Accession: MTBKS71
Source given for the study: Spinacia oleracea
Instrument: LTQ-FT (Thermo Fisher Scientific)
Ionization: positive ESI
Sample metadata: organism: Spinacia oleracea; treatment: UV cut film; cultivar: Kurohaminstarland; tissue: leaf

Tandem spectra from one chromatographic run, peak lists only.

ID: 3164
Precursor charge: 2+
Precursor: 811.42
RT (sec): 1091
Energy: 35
#m/z  intensity
308.16  4
439.19  2
456.22  3
666.14  28
671.18  2
680.04  69
680.97  12
722.32  10
723.02  10
727.61  6
728.42  2
736.54  100
737.38  23
780.25  3
788.08  16
788.89  5
792.75  4
793.56  7
994.36  4
995.35  3
1065.39  10
1066.37  6
1164.44  21
1165.42  17
1166.39  7
1221.40  8
1222.38  10
1223.50  4
$$$$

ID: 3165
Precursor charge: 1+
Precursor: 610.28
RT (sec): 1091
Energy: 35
#m/z  intensity
174.24  3
192.20  2
195.10  15
196.22  2
224.30  3
236.19  8
336.06  3
337.11  2
348.18  2
365.21  15
366.31  6
368.17  12
369.25  3
397.21  98
398.31  22
434.26  3
436.14  13
437.25  2
448.19  100
449.19  25
577.19  24
578.30  9
591.31  3
592.24  4
$$$$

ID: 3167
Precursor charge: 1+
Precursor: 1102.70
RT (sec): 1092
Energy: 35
#m/z  intensity
339.13  7
340.18  4
372.31  3
373.20  2
391.49  3
485.43  17
486.32  24
487.23  9
505.30  6
598.59  2
607.25  5
608.40  9
619.20  2
632.48  2
633.33  7
647.19  16
648.29  29
665.25  75
666.29  100
745.18  3
746.61  6
834.30  6
835.24  3
858.97  2
875.44  2
891.29  3
892.24  8
893.24  10
971.48  6
989.44  5
1044.36  35
1084.48  46
$$$$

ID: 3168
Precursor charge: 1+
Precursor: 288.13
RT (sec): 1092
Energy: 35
#m/z  intensity
95.21  52
112.13  100
138.20  44
145.22  2
177.15  93
270.15  51
$$$$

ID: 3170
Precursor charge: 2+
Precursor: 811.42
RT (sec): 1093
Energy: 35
#m/z  intensity
308.22  4
609.11  2
666.16  25
667.06  4
679.72  30
680.51  49
722.57  18
723.41  3
727.59  4
728.25  3
736.58  100
737.45  15
788.09  15
788.93  4
792.70  3
793.37  4
794.20  3
994.33  5
995.36  5
1065.29  10
1066.41  6
1164.47  18
1165.44  15
1166.52  5
1221.54  9
1222.41  9
1223.33  2
$$$$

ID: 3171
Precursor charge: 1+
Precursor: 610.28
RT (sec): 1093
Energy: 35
#m/z  intensity
174.13  2
192.23  2
195.09  18
224.28  4
236.15  10
336.16  3
348.30  2
365.13  15
366.17  5
368.20  10
369.33  3
380.25  2
397.23  94
398.23  22
413.21  2
434.23  4
436.11  14
448.19  100
449.26  21
577.24  23
578.24  9
591.22  2
592.19  2
$$$$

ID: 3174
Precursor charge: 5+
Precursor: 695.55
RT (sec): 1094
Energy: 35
#m/z  intensity
474.49  3
530.64  6
574.43  3
582.79  2
642.54  3
654.87  3
662.68  4
666.21  3
666.85  7
670.04  100
671.21  9
673.28  3
677.43  3
680.81  17
711.05  10
714.25  6
738.93  9
795.01  9
801.05  2
814.70  3
815.42  2
878.81  2
879.57  3
885.51  3
$$$$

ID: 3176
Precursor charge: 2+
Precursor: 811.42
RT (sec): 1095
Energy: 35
#m/z  intensity
308.30  3
456.20  2
665.77  11
666.45  20
679.77  32
680.41  56
681.41  3
714.04  3
722.64  22
723.41  4
727.61  7
728.46  4
736.57  100
737.38  25
780.25  2
788.07  14
788.80  7
793.12  9
794.05  7
994.51  5
995.41  4
1065.40  8
1066.36  9
1164.46  17
1165.47  14
1166.46  5
1221.45  9
1222.44  10
1223.48  4
$$$$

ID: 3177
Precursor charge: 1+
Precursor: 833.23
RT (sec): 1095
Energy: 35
#m/z  intensity
317.15  2
331.22  3
332.18  10
347.09  100
509.02  32
670.82  16
$$$$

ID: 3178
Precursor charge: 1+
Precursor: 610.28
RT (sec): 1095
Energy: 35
#m/z  intensity
174.11  4
192.13  4
195.13  17
196.17  3
224.08  3
236.15  10
337.09  2
365.19  13
366.17  4
368.16  14
369.23  3
380.14  3
397.21  97
398.22  28
404.24  2
434.21  3
436.14  13
437.16  3
448.21  100
449.31  27
577.17  24
578.32  11
$$$$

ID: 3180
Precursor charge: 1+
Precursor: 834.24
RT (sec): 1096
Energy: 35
#m/z  intensity
331.27  4
332.05  12
333.26  2
347.13  100
348.20  49
508.94  38
510.02  21
670.77  15
671.78  11
695.87  5
752.23  3
793.84  3
802.46  5
810.67  3
812.77  2
$$$$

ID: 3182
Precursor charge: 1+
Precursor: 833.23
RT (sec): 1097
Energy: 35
#m/z  intensity
331.13  2
332.19  13
347.11  100
508.93  36
670.41  3
671.02  16
$$$$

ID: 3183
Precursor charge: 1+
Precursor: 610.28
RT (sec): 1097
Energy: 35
#m/z  intensity
174.11  2
195.20  20
196.25  2
224.19  3
236.16  9
348.20  2
365.22  15
366.34  6
368.13  14
369.26  2
380.30  3
397.22  95
398.22  23
404.17  2
434.21  4
436.07  12
437.18  2
448.19  100
449.19  20
577.22  23
578.20  7
591.32  2
592.20  3
$$$$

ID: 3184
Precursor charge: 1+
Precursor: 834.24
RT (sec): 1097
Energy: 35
#m/z  intensity
331.23  2
332.18  11
333.10  7
347.14  100
348.19  47
508.94  40
509.94  19
670.94  19
671.87  15
696.10  5
793.79  3
802.19  3
$$$$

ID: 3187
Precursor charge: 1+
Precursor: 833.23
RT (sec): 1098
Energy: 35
#m/z  intensity
331.16  2
332.19  9
347.13  100
508.94  38
670.84  16
$$$$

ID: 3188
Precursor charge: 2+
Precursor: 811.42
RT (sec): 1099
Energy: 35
#m/z  intensity
308.15  3
665.78  11
666.40  12
667.01  3
671.07  2
672.16  2
680.07  69
680.96  9
722.65  17
723.50  4
727.68  4
728.51  4
736.56  100
737.41  20
780.17  3
787.79  6
788.51  11
789.38  2
793.02  6
794.10  5
994.30  3
1065.43  9
1066.38  5
1164.46  16
1165.47  14
1166.49  4
1221.42  9
1222.46  9
1223.37  3
$$$$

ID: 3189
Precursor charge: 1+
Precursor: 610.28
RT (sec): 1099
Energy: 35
#m/z  intensity
174.24  3
192.19  2
195.16  21
224.16  3
236.18  8
336.18  4
365.24  12
366.27  6
368.14  13
369.11  3
380.22  3
397.21  100
398.32  29
434.17  3
436.17  13
437.16  2
448.21  100
449.20  26
577.22  20
578.28  8
591.23  2
592.18  3
$$$$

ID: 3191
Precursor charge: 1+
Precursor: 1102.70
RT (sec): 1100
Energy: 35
#m/z  intensity
339.29  6
340.16  3
357.18  3
372.24  3
391.30  4
485.26  14
486.21  22
487.22  10
504.20  8
505.25  9
514.17  10
536.27  2
598.40  2
599.64  4
607.19  7
608.27  8
619.25  3
632.28  2
633.34  4
647.08  19
648.33  24
665.21  80
666.23  100
746.28  6
834.44  3
835.29  3
860.30  3
874.35  7
891.27  4
892.31  11
893.30  8
971.48  4
989.29  7
1044.27  27
1083.48  4
1084.44  47
$$$$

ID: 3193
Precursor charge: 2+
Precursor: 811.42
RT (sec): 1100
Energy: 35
#m/z  intensity
308.23  3
666.10  25
666.90  3
671.18  2
680.04  72
680.97  12
722.59  17
723.46  2
727.67  6
728.47  3
736.51  100
737.43  25
787.81  6
788.52  10
793.13  6
794.00  4
994.37  4
995.43  3
1065.42  10
1066.39  7
1067.41  2
1164.43  19
1165.45  15
1166.44  5
1221.41  8
1222.42  8
1223.50  3
$$$$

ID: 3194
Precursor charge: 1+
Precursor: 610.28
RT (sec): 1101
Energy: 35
#m/z  intensity
174.20  4
192.14  2
195.10  18
224.25  3
236.20  8
348.19  2
365.23  14
366.20  4
368.10  11
369.21  2
397.26  100
398.23  22
434.20  3
436.11  12
437.22  2
448.17  97
449.18  22
577.23  24
578.31  8
591.21  3
592.26  3
$$$$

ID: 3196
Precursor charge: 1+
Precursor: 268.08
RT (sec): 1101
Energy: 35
#m/z  intensity
222.09  100
249.90  64
$$$$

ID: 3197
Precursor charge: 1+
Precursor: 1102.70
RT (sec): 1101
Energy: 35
#m/z  intensity
339.33  7
340.12  4
372.22  3
392.37  4
485.23  19
486.21  17
487.13  5
504.69  6
514.30  3
535.29  2
536.13  3
607.19  13
608.16  13
632.41  2
633.32  3
638.51  4
647.23  20
648.30  27
665.26  75
666.29  100
746.36  8
778.03  2
834.36  5
835.42  6
860.36  3
875.17  7
891.20  4
892.31  11
893.27  9
897.59  3
971.36  5
989.41  9
1044.39  25
1074.61  4
1083.52  6
1084.56  45
$$$$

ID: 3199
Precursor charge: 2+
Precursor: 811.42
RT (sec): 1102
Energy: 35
#m/z  intensity
308.23  3
439.04  2
666.06  21
666.82  4
671.38  3
680.07  66
680.96  8
722.33  9
723.02  13
727.76  7
728.57  4
736.57  100
737.45  13
788.04  17
788.89  5
793.00  7
793.96  4
994.31  6
995.28  2
1065.38  8
1066.39  5
1136.48  2
1164.40  21
1165.43  12
1166.57  4
1221.43  10
1222.44  10
1223.46  3
1358.56  3
$$$$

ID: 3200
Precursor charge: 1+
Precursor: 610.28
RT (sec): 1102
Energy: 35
#m/z  intensity
174.14  3
192.25  2
195.13  16
224.12  3
236.11  9
336.17  2
348.14  2
365.23  13
366.25  5
368.15  11
369.19  3
380.24  2
397.21  93
398.22  24
434.25  3
436.14  11
437.15  2
448.15  100
449.14  24
577.19  24
578.23  9
591.27  2
592.24  3
$$$$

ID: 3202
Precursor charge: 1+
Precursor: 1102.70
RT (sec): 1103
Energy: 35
#m/z  intensity
339.15  13
357.01  4
358.18  3
372.21  3
391.32  3
392.09  2
447.33  2
485.28  29
486.33  21
487.12  4
504.16  5
505.19  5
515.42  6
536.09  3
537.14  2
607.19  14
608.28  13
619.74  4
632.50  3
633.22  5
647.21  32
648.33  29
665.26  79
666.31  100
834.34  6
858.43  4
875.25  4
891.82  6
892.62  11
893.49  11
971.44  9
988.42  2
989.46  9
1016.28  2
1044.35  33
1084.55  46
$$$$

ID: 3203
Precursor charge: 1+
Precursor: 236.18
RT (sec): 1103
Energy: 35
#m/z  intensity
86.12  100
87.15  5
$$$$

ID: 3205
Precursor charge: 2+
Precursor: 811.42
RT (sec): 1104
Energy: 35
#m/z  intensity
308.16  5
421.29  2
439.10  3
456.17  3
538.22  3
665.76  12
666.43  23
671.30  3
672.09  3
680.05  93
680.82  17
681.47  2
722.32  10
722.99  18
727.81  9
728.53  4
736.25  64
736.95  100
737.92  3
780.16  3
787.82  10
788.52  17
792.71  3
793.38  7
794.07  6
994.51  8
995.52  4
1065.40  9
1066.46  9
1067.50  4
1164.44  25
1165.45  22
1166.45  6
1221.46  13
1222.53  15
1223.53  3
$$$$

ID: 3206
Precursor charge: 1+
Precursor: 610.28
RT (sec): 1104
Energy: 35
#m/z  intensity
174.11  4
192.18  3
195.12  17
224.09  3
236.15  9
336.22  2
365.27  14
366.30  6
368.21  11
369.16  3
397.18  98
398.21  25
434.27  3
436.14  12
437.24  3
448.21  100
449.19  24
577.22  25
578.26  8
591.32  2
592.25  3
$$$$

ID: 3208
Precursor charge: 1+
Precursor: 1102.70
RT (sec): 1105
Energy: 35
#m/z  intensity
339.25  11
340.23  2
372.29  4
391.22  3
485.28  15
486.29  21
487.32  10
504.08  4
505.32  2
515.22  4
536.23  5
599.33  3
607.21  7
608.28  10
619.09  5
632.31  3
638.38  4
647.21  23
648.36  26
665.22  75
666.29  100
834.12  4
835.10  2
875.84  3
876.56  5
891.39  4
892.47  11
893.40  8
971.14  4
971.78  4
989.31  10
1043.43  6
1044.54  21
1074.77  2
1084.00  7
1084.66  35
$$$$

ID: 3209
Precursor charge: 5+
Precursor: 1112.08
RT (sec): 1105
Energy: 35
#m/z  intensity
611.93  8
754.77  9
1053.99  6
1083.01  7
1085.29  6
1090.51  5
1133.80  5
1188.41  5
1254.78  6
1301.76  5
1303.63  5
1311.39  27
1317.33  6
1321.23  6
1324.53  6
1329.04  7
1331.34  5
1336.64  7
1338.65  5
1344.64  5
1355.90  9
1356.62  16
1360.58  100
1361.34  54
1377.40  5
1383.32  8
1433.11  8
1445.04  83
1445.71  22
1463.22  9
1471.87  6
1478.26  39
1555.44  5
1862.37  7
1898.23  11
1967.76  5
$$$$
